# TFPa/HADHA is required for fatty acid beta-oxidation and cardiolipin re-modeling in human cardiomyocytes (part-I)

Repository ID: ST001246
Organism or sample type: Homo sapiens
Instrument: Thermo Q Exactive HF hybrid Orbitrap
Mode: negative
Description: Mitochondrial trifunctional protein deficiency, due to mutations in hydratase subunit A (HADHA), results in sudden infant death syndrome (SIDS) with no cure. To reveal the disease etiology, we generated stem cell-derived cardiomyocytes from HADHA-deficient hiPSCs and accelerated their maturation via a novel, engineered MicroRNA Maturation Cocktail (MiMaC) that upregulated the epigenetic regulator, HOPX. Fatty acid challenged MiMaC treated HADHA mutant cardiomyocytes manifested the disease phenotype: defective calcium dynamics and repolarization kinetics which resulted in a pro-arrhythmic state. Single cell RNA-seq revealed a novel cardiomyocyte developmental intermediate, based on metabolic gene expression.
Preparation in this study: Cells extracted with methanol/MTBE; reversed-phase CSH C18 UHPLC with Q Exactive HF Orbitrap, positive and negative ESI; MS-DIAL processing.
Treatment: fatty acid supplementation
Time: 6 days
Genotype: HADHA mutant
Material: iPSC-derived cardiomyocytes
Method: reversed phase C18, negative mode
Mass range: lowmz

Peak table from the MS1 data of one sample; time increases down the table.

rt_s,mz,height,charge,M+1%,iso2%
333,167.0367,1.3e5,-,-,-
333,267.2330,1.2e5,-,-,-
334,359.1535,2.1e5,-,-,-
334,212.0183,8.0e5,-,-,-
334,866.4664,3.0e5,1,44,-
334,269.0883,3.0e5,-,-,-
334,848.5433,2.9e5,-,-,-
334,139.0059,2.3e5,-,-,-
334,211.2282,2.2e5,-,-,-
334,598.4974,2.1e5,-,-,-
334,191.8858,2.0e5,-,-,-
334,212.9268,1.9e5,-,-,-
334,215.8973,1.6e5,-,-,-
334,191.8911,1.2e5,-,-,-
335,191.6349,4.4e5,-,-,-
335,562.5213,2.3e5,-,-,-
335,191.6405,2.2e5,-,-,-
335,304.2445,1.6e5,-,-,-
335,146.0237,1.2e5,-,-,-
335,625.5167,4.6e5,1,49,-
335,722.5090,1.2e5,-,-,-
335,465.3267,1.1e5,-,-,-
336,852.6133,2.3e5,-,-,-
336,394.2629,2.1e5,-,-,-
336,325.1842,2.0e5,-,-,-
336,311.1687,1.7e5,-,-,-
336,185.6350,1.5e5,-,-,-
336,770.5511,1.5e5,-,-,-
336,473.2827,1.3e5,-,-,-
336,134.8935,4.1e5,-,-,-
336,849.5476,1.7e5,-,-,-
336,834.5285,1.4e5,-,-,-
337,212.1307,8.7e5,-,-,-
337,212.0211,5.7e5,-,-,-
337,212.0933,2.3e5,-,-,-
338,824.5437,2.8e5,1,40,-
338,762.5700,2.6e5,1,71,-
338,810.5279,2.0e5,1,48,-
338,393.2844,1.8e5,-,-,-
338,288.0308,1.7e5,-,-,-
338,780.5567,1.5e5,1,56,-
338,420.3233,1.4e5,-,-,-
338,255.0725,1.3e5,-,-,-
338,605.4470,1.1e5,-,-,-
338,492.3622,9.3e5,-,-,-
338,159.0665,1.7e5,-,-,-
338,806.5917,1.5e5,-,-,-
338,117.0446,1.3e5,-,-,-
339,854.6284,2.8e5,1,55,-
339,202.9869,1.6e5,-,-,-
339,698.5142,1.4e5,-,-,-
339,208.3495,1.4e5,-,-,-
339,212.1339,4.9e5,-,-,-
339,367.2441,3.1e5,-,-,-
339,493.3589,1.8e5,1,29,-
339,123.0551,1.7e5,-,-,-
339,345.1375,1.5e5,-,-,-
339,101.9325,1.5e5,-,-,-
339,121.0283,1.4e5,-,-,-
339,369.2412,1.4e5,-,-,-
340,212.1284,7.3e5,-,-,-
340,178.0614,1.7e5,-,-,-
340,696.5069,7.1e5,1,34,-
340,788.5829,6.5e5,1,41,-
340,832.5488,2.7e5,1,45,-
340,187.6362,2.0e5,-,-,-
340,136.8905,1.6e5,-,-,-
340,806.5325,1.2e5,-,-,-
341,212.1312,8.2e5,-,-,-
341,208.3527,1.7e5,-,-,-
341,141.0000,6.2e5,-,-,-
341,215.8971,1.7e5,-,-,-
341,212.1002,1.4e5,-,-,-
341,212.9235,1.3e5,-,-,-
342,145.3815,2.9e5,-,-,-
342,148.8893,2.1e5,-,-,-
342,145.3852,1.6e5,-,-,-
342,149.1364,1.5e5,-,-,-
342,931.9185,1.4e5,-,-,-
342,581.7823,1.1e5,-,-,-
342,212.0168,8.3e5,-,-,-
342,764.5823,4.9e5,1,53,-
342,148.8854,4.0e5,-,-,-
343,620.5377,2.7e5,1,52,-
343,157.0509,1.6e5,-,-,-
343,595.8061,1.5e5,-,-,-
343,838.5981,1.3e5,-,-,-
343,304.2474,1.2e5,-,-,-
343,595.2674,1.2e5,-,-,-
343,852.6138,4.9e5,1,54,-
343,832.6085,3.3e5,1,66,-
343,585.5313,1.7e5,-,-,-
343,115.0752,1.2e5,-,-,-
344,754.5412,1.7e5,1,33,-
344,329.1912,1.4e5,-,-,-
345,856.6085,9.1e5,1,50,15
345,828.6141,8.3e5,1,49,-
345,107.0238,1.9e5,-,-,-
345,814.5988,2.3e5,-,-,-
346,156.0557,1.4e5,-,-,-
